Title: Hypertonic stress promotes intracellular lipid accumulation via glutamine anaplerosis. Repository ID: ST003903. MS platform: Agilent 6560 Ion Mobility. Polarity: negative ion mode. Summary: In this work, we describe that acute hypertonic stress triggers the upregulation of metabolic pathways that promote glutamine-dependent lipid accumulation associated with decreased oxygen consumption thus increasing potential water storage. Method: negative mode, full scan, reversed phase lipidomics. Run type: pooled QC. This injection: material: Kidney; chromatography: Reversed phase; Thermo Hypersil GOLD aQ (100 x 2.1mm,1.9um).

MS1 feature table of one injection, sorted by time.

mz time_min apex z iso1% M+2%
690.508 13.31 2.0e4 1 39 -
1597.127 13.31 1.1e4 - - -
185.119 13.31 9.6e3 - - -
1632.142 13.33 2.2e4 1 90 54
185.366 13.33 9.1e3 - - -
1450.084 13.34 2.0e4 1 93 40
194.584 13.34 1.8e4 - - -
194.836 13.34 1.7e4 2 35 -
195.088 13.34 1.2e4 - - -
194.332 13.34 1.1e4 - - -
201.414 13.36 1.6e4 - - -
201.159 13.36 1.5e4 - - -
201.669 13.36 1.1e4 - - -
172.945 13.36 9.8e3 - - -
173.186 13.36 9.7e3 - - -
200.903 13.36 8.4e3 - - -
178.993 13.36 7.9e3 - - -
654.531 13.38 2.3e4 1 50 -
1434.072 13.38 2.2e4 1 90 41
784.511 13.38 2.0e4 1 48 -
179.238 13.38 1.2e4 - - -
179.482 13.38 1.1e4 - - -
179.726 13.38 8.0e3 - - -
1493.089 13.39 9.8e3 - - -
185.862 13.39 9.2e3 - - -
208.073 13.39 8.6e3 - - -
1099.271 13.39 8.2e3 1 104 99
207.814 13.39 7.9e3 - - -
313.078 13.41 2.0e4 1 35 -
1658.153 13.41 1.1e4 1 104 67
185.614 13.41 9.1e3 - - -
772.585 13.43 1.3e4 - - -
638.538 13.43 9.8e3 1 45 -
173.045 13.43 9.3e3 - - -
1675.171 13.44 2.0e4 1 94 56
1519.104 13.44 1.2e4 - - -
635.597 13.44 1.1e4 1 57 -
1488.109 13.44 9.2e3 1 53 -
162.983 13.44 9.1e3 - - -
241.009 13.44 8.0e3 - - -
1494.103 13.46 1.8e4 1 90 -
129.019 13.46 9.7e3 - - -
785.578 13.46 9.2e3 - - -
828.626 13.46 9.0e3 - - -
1238.041 13.46 8.6e3 1 82 -
106.676 13.49 9.6e3 - - -
1264.057 13.49 8.2e3 1 86 -
111.698 13.49 7.9e3 - - -
106.476 13.51 1.0e4 - - -
593.528 13.51 1.0e4 - - -
1390.126 13.53 2.1e4 1 90 99
1102.048 13.53 1.3e4 1 77 32
624.522 13.53 1.2e4 1 51 -
1252.054 13.53 1.1e4 1 85 40
1240.055 13.53 8.3e3 1 83 -
834.756 13.54 1.9e4 1 62 23
1468.082 13.54 1.2e4 - - -
1321.084 13.56 2.2e4 - - -
1416.140 13.56 1.8e4 1 89 50
688.527 13.56 9.1e3 - - -
1344.085 13.58 2.2e4 1 82 51
1364.103 13.58 1.9e4 1 87 -
772.554 13.59 1.9e4 1 54 -
1110.036 13.59 1.5e4 1 77 -
1441.106 13.59 1.2e4 1 92 54
843.599 13.61 1.8e4 - - -
1514.101 13.61 1.1e4 1 105 -
957.568 13.63 1.6e4 1 51 -
622.525 13.63 9.2e3 - - -
185.028 13.63 8.7e3 - - -
1634.149 13.63 7.7e3 - - -
719.655 13.64 1.3e4 - - -
1322.088 13.64 1.1e4 1 55 -
1450.877 13.64 9.2e3 1 94 -
1679.134 13.64 8.4e3 1 101 -
692.663 13.66 9.6e3 - - -
1554.141 13.68 1.6e4 1 96 70
844.553 13.68 1.4e4 1 56 -
853.637 13.68 1.4e4 - - -
1567.128 13.68 1.3e4 1 82 -
1588.173 13.68 1.1e4 1 92 -
226.996 13.68 8.9e3 - - -
309.000 13.68 8.8e3 - - -
712.529 13.69 2.6e4 1 55 -
748.553 13.69 2.0e4 1 35 -
1505.113 13.69 1.8e4 - - -
781.570 13.69 1.5e4 - - -
1578.111 13.69 1.5e4 1 92 -
689.645 13.69 1.1e4 1 61 -
1641.135 13.69 1.0e4 - - -
619.601 13.69 8.2e3 - - -
369.003 13.69 7.9e3 - - -
1479.100 13.71 1.4e4 - - -
1572.160 13.71 1.3e4 1 89 -
1580.144 13.71 1.1e4 1 84 -
1626.199 13.73 1.8e4 1 87 55
773.575 13.73 1.5e4 - - -
581.526 13.73 1.2e4 - - -
1643.189 13.73 1.2e4 1 63 -
837.549 13.73 1.1e4 - - -
800.565 13.73 1.0e4 - - -
1584.167 13.74 1.7e4 1 102 60
291.007 13.74 8.7e3 - - -
239.059 13.74 8.3e3 - - -
433.014 13.74 7.7e3 - - -
561.029 13.74 7.7e3 - - -
1600.177 13.76 2.3e4 1 105 -
908.602 13.76 2.0e4 1 53 -
877.584 13.76 1.9e4 1 56 -
649.613 13.76 1.6e4 - - -
823.567 13.76 1.3e4 1 60 -
455.016 13.76 9.6e3 - - -
924.595 13.77 1.9e4 1 61 -
591.572 13.77 1.4e4 - - -
1652.211 13.77 9.6e3 1 91 -
319.002 13.77 9.2e3 - - -
837.605 13.79 8.5e3 - - -
1165.757 13.81 1.9e4 1 77 -
733.675 13.81 8.8e3 - - -
826.592 13.82 2.3e4 - - -
779.704 13.82 1.1e4 - - -
1191.774 13.82 1.0e4 1 72 -
1434.103 13.82 1.0e4 - - -
835.737 13.82 9.4e3 - - -
1119.752 13.82 8.4e3 - - -
903.599 13.84 1.8e4 1 57 -
1459.115 13.84 9.8e3 - - -
1424.049 13.84 9.4e3 1 106 -
906.619 13.84 8.6e3 - - -
862.559 13.86 1.2e4 - - -
1516.103 13.87 2.1e4 1 101 69
852.612 13.87 1.2e4 - - -
1280.081 13.87 1.1e4 - - -
715.539 13.87 8.7e3 - - -
791.712 13.87 8.3e3 - - -
624.558 13.87 8.2e3 - - -
1502.152 13.89 1.4e4 - - -
679.623 13.89 1.3e4 1 50 -
886.579 13.89 1.2e4 - - -
631.603 13.89 1.0e4 - - -
1340.102 13.89 7.8e3 - - -
1457.110 13.91 1.4e4 1 79 -
1477.128 13.91 8.8e3 - - -
1506.134 13.92 2.5e4 1 90 -
1558.159 13.94 2.4e4 1 87 -
1420.107 13.94 2.3e4 1 78 -
564.537 13.94 2.1e4 1 44 -
1406.089 13.94 2.0e4 1 74 -
705.672 13.94 2.0e4 1 44 -
892.641 13.94 1.7e4 1 62 -
1493.096 13.94 1.5e4 - - -
1255.073 13.94 1.2e4 - - -
1320.085 13.94 1.0e4 1 92 -
1610.192 13.94 1.0e4 1 88 -
1432.098 13.96 2.6e4 1 60 -
662.574 13.96 1.4e4 1 52 -
1519.114 13.96 9.7e3 - - -
902.621 13.96 8.5e3 - - -
1540.154 13.97 2.0e4 - - -
759.564 13.97 9.3e3 - - -
692.662 13.97 8.4e3 - - -
627.532 13.97 8.4e3 - - -
854.625 13.99 2.1e4 1 58 -
747.687 13.99 1.0e4 - - -
1586.201 14.01 1.7e4 1 97 -
1422.122 14.02 1.7e4 1 77 -
1173.289 14.02 1.4e4 1 114 -
1487.535 14.02 1.3e4 2 127 -
1628.211 14.02 1.1e4 1 98 -
1500.542 14.02 9.8e3 2 146 -
1612.210 14.02 8.2e3 1 87 -
1475.035 14.02 7.8e3 - - -
1550.171 14.04 1.9e4 1 89 -
1342.120 14.04 8.9e3 1 86 -
1483.132 14.07 1.2e4 - - -
884.607 14.09 2.4e4 1 56 -
1481.154 14.09 1.8e4 1 104 -
1605.193 14.09 1.6e4 1 54 -
1579.176 14.09 1.1e4 - - -
731.631 14.09 9.6e3 - - -
732.580 14.09 8.6e3 - - -
1443.119 14.09 7.8e3 - - -
1469.136 14.11 8.3e3 - - -
722.673 14.12 1.0e4 - - -
718.539 14.14 2.3e4 1 54 -
1461.133 14.14 2.3e4 1 106 69
735.686 14.14 1.7e4 1 53 -
1487.149 14.16 1.8e4 - - -
908.638 14.17 2.5e4 1 58 25
813.606 14.17 2.3e4 - - -
1296.083 14.17 1.5e4 1 93 49
1504.152 14.17 1.1e4 1 80 -
1530.169 14.17 9.3e3 - - -
1556.157 14.17 8.5e3 1 96 -
1531.150 14.17 7.9e3 - - -
647.633 14.19 1.7e4 1 49 -
717.676 14.19 7.7e3 - - -
1588.219 14.22 1.5e4 1 80 -
1600.151 14.24 1.2e4 1 104 -
1628.215 14.26 9.5e3 - - -
